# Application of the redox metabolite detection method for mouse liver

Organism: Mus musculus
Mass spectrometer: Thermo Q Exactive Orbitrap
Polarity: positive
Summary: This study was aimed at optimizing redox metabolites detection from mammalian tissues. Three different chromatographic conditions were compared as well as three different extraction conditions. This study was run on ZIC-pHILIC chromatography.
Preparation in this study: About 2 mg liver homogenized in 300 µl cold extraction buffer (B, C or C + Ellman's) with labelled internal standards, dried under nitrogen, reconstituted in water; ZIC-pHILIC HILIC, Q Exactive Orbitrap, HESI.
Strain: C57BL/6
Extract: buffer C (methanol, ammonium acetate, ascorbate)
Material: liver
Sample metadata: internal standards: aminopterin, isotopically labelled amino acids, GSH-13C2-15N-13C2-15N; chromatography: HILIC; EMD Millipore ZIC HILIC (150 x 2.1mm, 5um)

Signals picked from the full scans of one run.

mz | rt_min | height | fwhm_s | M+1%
204.087 | 6.58 | 1.4e5 | 69 | -
222.097 | 6.58 | 5.4e4 | 50 | -
902.815 | 6.58 | 5.4e4 | 47 | -
208.191 | 6.58 | 4.6e4 | 142 | -
158.058 | 6.58 | 3.5e4 | 11 | -
448.350 | 6.58 | 3.4e4 | 53 | -
157.054 | 6.58 | 3.3e4 | 8 | -
99.055 | 6.58 | 2.8e4 | 15 | -
131.118 | 6.58 | 2.5e4 | 30 | -
838.164 | 6.60 | 1.1e5 | 24 | 43
244.093 | 6.60 | 1.1e5 | 18 | -
190.050 | 6.60 | 6.0e4 | 89 | -
240.142 | 6.60 | 4.9e4 | 102 | -
277.180 | 6.60 | 3.0e4 | 23 | -
270.315 | 6.60 | 2.3e4 | 12 | -
191.103 | 6.63 | 1.4e5 | 23 | -
112.051 | 6.63 | 1.1e5 | 23 | -
170.165 | 6.63 | 5.2e4 | 93 | -
269.113 | 6.63 | 4.7e4 | 32 | -
275.160 | 6.63 | 4.6e4 | 15 | -
261.121 | 6.63 | 4.5e4 | 89 | -
220.182 | 6.63 | 3.4e4 | 23 | -
181.122 | 6.63 | 3.2e4 | 20 | -
338.341 | 6.63 | 2.8e4 | 24 | -
166.108 | 6.63 | 2.7e4 | 11 | -
174.998 | 6.65 | 2.7e5 | 26 | -
205.118 | 6.65 | 2.0e5 | 18 | -
451.007 | 6.65 | 6.5e4 | 24 | -
224.113 | 6.65 | 5.9e4 | 47 | -
340.972 | 6.65 | 4.7e4 | 21 | -
614.483 | 6.65 | 3.7e4 | 66 | -
133.105 | 6.65 | 3.6e4 | 15 | -
198.113 | 6.65 | 3.3e4 | 59 | -
612.182 | 6.65 | 2.9e4 | 21 | -
144.987 | 6.65 | 2.8e4 | 24 | -
139.098 | 6.65 | 2.8e4 | 29 | -
190.972 | 6.65 | 2.6e4 | 9 | -
245.161 | 6.68 | 1.2e5 | 18 | -
492.405 | 6.68 | 9.3e4 | 143 | -
322.187 | 6.68 | 4.3e4 | 23 | -
127.075 | 6.68 | 3.3e4 | 41 | -
333.300 | 6.68 | 2.9e4 | 36 | -
160.024 | 6.68 | 2.3e4 | 11 | -
229.154 | 6.70 | 6.7e4 | 20 | -
220.118 | 6.70 | 3.4e4 | 18 | -
211.181 | 6.70 | 3.1e4 | 8 | -
601.523 | 6.70 | 2.9e4 | 14 | -
123.080 | 6.70 | 2.5e4 | 32 | -
229.086 | 6.73 | 2.4e4 | 15 | -
187.108 | 6.76 | 1.2e5 | 26 | -
196.980 | 6.76 | 8.9e4 | 30 | -
380.241 | 6.76 | 6.3e4 | 142 | -
238.180 | 6.76 | 2.9e4 | 15 | -
496.421 | 6.76 | 2.5e4 | 9 | -
367.143 | 6.78 | 7.4e4 | 20 | -
360.202 | 6.78 | 4.4e4 | 15 | -
292.175 | 6.78 | 4.3e4 | 18 | -
162.998 | 6.78 | 4.2e4 | 102 | -
807.572 | 6.78 | 3.6e4 | 24 | -
173.067 | 6.78 | 3.5e4 | 20 | -
303.082 | 6.78 | 3.4e4 | 14 | -
319.284 | 6.78 | 3.4e4 | 23 | -
217.068 | 6.78 | 3.3e4 | 12 | -
195.061 | 6.78 | 3.3e4 | 20 | -
452.394 | 6.78 | 2.9e4 | 14 | -
306.118 | 6.78 | 2.9e4 | 12 | -
509.324 | 6.78 | 2.7e4 | 11 | -
317.149 | 6.78 | 2.4e4 | 15 | -
288.253 | 6.78 | 2.3e4 | 14 | -
282.119 | 6.81 | 1.8e5 | 20 | 25
267.059 | 6.81 | 5.3e4 | 15 | -
282.083 | 6.81 | 4.9e4 | 17 | -
246.095 | 6.81 | 4.6e4 | 41 | -
413.266 | 6.81 | 3.0e4 | 39 | -
439.382 | 6.81 | 2.8e4 | 18 | -
118.069 | 6.81 | 2.8e4 | 47 | -
145.986 | 6.81 | 2.8e4 | 18 | -
277.180 | 6.81 | 2.5e4 | 26 | -
338.341 | 6.81 | 2.4e4 | 6 | -
175.023 | 6.83 | 2.1e5 | 20 | -
197.005 | 6.83 | 1.6e5 | 20 | -
218.987 | 6.83 | 7.9e4 | 21 | -
153.041 | 6.83 | 6.3e4 | 17 | -
177.055 | 6.83 | 5.3e4 | 83 | -
476.322 | 6.83 | 3.7e4 | 96 | -
270.279 | 6.83 | 2.4e4 | 17 | -
148.025 | 6.86 | 6.2e4 | 148 | -
405.300 | 6.86 | 3.5e4 | 33 | -
191.128 | 6.86 | 3.4e4 | 57 | -
477.398 | 6.86 | 3.2e4 | 9 | -
202.922 | 6.86 | 3.0e4 | 44 | -
326.378 | 6.86 | 2.9e4 | 35 | -
355.117 | 6.86 | 2.7e4 | 14 | -
220.178 | 6.86 | 2.6e4 | 41 | -
188.128 | 6.88 | 1.9e5 | 20 | -
244.079 | 6.88 | 1.6e5 | 42 | -
160.097 | 6.88 | 1.5e5 | 21 | -
144.928 | 6.88 | 6.7e4 | 72 | -
185.165 | 6.88 | 6.6e4 | 39 | -
237.170 | 6.88 | 4.5e4 | 92 | -
234.918 | 6.88 | 3.6e4 | 59 | -
239.128 | 6.88 | 2.8e4 | 33 | -
168.946 | 6.88 | 2.6e4 | 27 | -
188.103 | 6.91 | 6.4e4 | 20 | -
178.035 | 6.91 | 6.2e4 | 48 | -
244.191 | 6.91 | 4.2e4 | 81 | -
124.059 | 6.91 | 2.8e4 | 30 | -
152.118 | 6.91 | 2.8e4 | 18 | -
142.134 | 6.91 | 2.6e4 | 14 | -
354.285 | 6.91 | 2.6e4 | 20 | -
293.196 | 6.91 | 2.3e4 | 12 | -
175.071 | 6.93 | 2.3e5 | 20 | -
81.045 | 6.93 | 3.3e4 | 24 | -
364.342 | 6.93 | 3.2e4 | 59 | -
84.044 | 6.93 | 2.8e4 | 18 | -
158.045 | 6.96 | 1.6e5 | 18 | -
197.053 | 6.96 | 9.1e4 | 18 | -
257.074 | 6.96 | 9.0e4 | 20 | -
220.182 | 6.96 | 2.9e4 | 24 | -
127.112 | 6.96 | 2.5e4 | 9 | -
126.091 | 6.96 | 2.3e4 | 23 | -
128.071 | 6.98 | 4.0e4 | 60 | -
217.118 | 7.01 | 7.2e4 | 29 | -
166.108 | 7.01 | 4.2e4 | 15 | -
616.478 | 7.01 | 3.2e4 | 14 | -
334.338 | 7.01 | 2.3e4 | 23 | -
434.040 | 7.01 | 2.3e4 | 6 | -
214.180 | 7.03 | 5.0e4 | 116 | -
159.138 | 7.03 | 4.8e4 | 99 | -
305.106 | 7.03 | 4.2e4 | 17 | -
556.442 | 7.03 | 3.8e4 | 66 | -
494.353 | 7.03 | 3.5e4 | 15 | -
120.091 | 7.03 | 2.9e4 | 15 | -
99.055 | 7.03 | 2.4e4 | 11 | -
390.076 | 7.06 | 1.3e5 | 17 | -
162.050 | 7.06 | 1.2e5 | 18 | -
177.087 | 7.06 | 1.2e5 | 20 | -
129.102 | 7.06 | 5.9e4 | 26 | -
197.154 | 7.06 | 3.6e4 | 27 | -
159.157 | 7.06 | 3.3e4 | 51 | -
103.956 | 7.06 | 3.2e4 | 17 | -
376.059 | 7.06 | 3.0e4 | 17 | -
235.154 | 7.06 | 3.0e4 | 12 | -
169.086 | 7.06 | 2.8e4 | 30 | -
124.100 | 7.08 | 1.8e5 | 20 | -
188.054 | 7.08 | 1.0e5 | 32 | -
176.092 | 7.08 | 9.7e4 | 14 | -
202.043 | 7.08 | 8.0e4 | 15 | -
192.074 | 7.08 | 6.1e4 | 21 | -
256.263 | 7.08 | 5.5e4 | 155 | -
77.091 | 7.08 | 5.4e4 | 15 | -
142.123 | 7.08 | 5.0e4 | 154 | -
237.052 | 7.08 | 4.5e4 | 18 | -
221.074 | 7.08 | 3.9e4 | 35 | -
216.123 | 7.08 | 3.7e4 | 36 | -
759.220 | 7.08 | 3.2e4 | 38 | -
354.124 | 7.08 | 2.6e4 | 11 | -
238.086 | 7.11 | 3.8e4 | 12 | -
685.202 | 7.11 | 3.4e4 | 41 | -
557.247 | 7.11 | 3.2e4 | 59 | -
168.066 | 7.11 | 3.1e4 | 17 | -
193.159 | 7.11 | 2.7e4 | 27 | -
157.122 | 7.11 | 2.5e4 | 21 | -
239.103 | 7.13 | 3.3e4 | 54 | -
227.114 | 7.16 | 8.1e4 | 23 | -
322.055 | 7.16 | 7.3e4 | 21 | -
573.492 | 7.16 | 6.5e4 | 124 | -
310.176 | 7.16 | 4.5e4 | 17 | -
533.388 | 7.16 | 3.4e4 | 69 | -
277.237 | 7.16 | 3.3e4 | 35 | -
211.181 | 7.16 | 3.1e4 | 15 | -
665.466 | 7.16 | 2.5e4 | 14 | -
152.057 | 7.18 | 2.4e5 | 21 | -
288.203 | 7.18 | 1.4e5 | 29 | -
830.128 | 7.18 | 7.9e4 | 18 | -
276.144 | 7.18 | 5.7e4 | 17 | -
217.155 | 7.18 | 4.2e4 | 14 | -
244.094 | 7.18 | 3.8e4 | 11 | -
122.060 | 7.18 | 2.9e4 | 39 | -
147.048 | 7.18 | 2.8e4 | 8 | -
332.170 | 7.21 | 6.8e4 | 17 | -
251.070 | 7.21 | 5.4e4 | 72 | -
256.048 | 7.21 | 4.7e4 | 36 | -
260.197 | 7.21 | 4.6e4 | 24 | -
457.112 | 7.21 | 4.0e4 | 15 | -
220.118 | 7.21 | 3.7e4 | 15 | -
312.362 | 7.21 | 3.4e4 | 20 | -
306.300 | 7.21 | 3.2e4 | 62 | -
535.265 | 7.21 | 2.3e4 | 15 | -
808.146 | 7.23 | 2.1e5 | 17 | 32
439.101 | 7.23 | 1.1e5 | 17 | -
270.217 | 7.23 | 3.8e4 | 83 | -
852.109 | 7.23 | 3.7e4 | 9 | -
314.147 | 7.23 | 3.1e4 | 20 | -
220.133 | 7.23 | 2.7e4 | 11 | -
348.070 | 7.26 | 1.4e5 | 20 | -
824.149 | 7.26 | 6.9e4 | 20 | -
234.043 | 7.26 | 5.8e4 | 45 | -
140.118 | 7.26 | 5.2e4 | 134 | -
156.150 | 7.26 | 5.0e4 | 53 | -
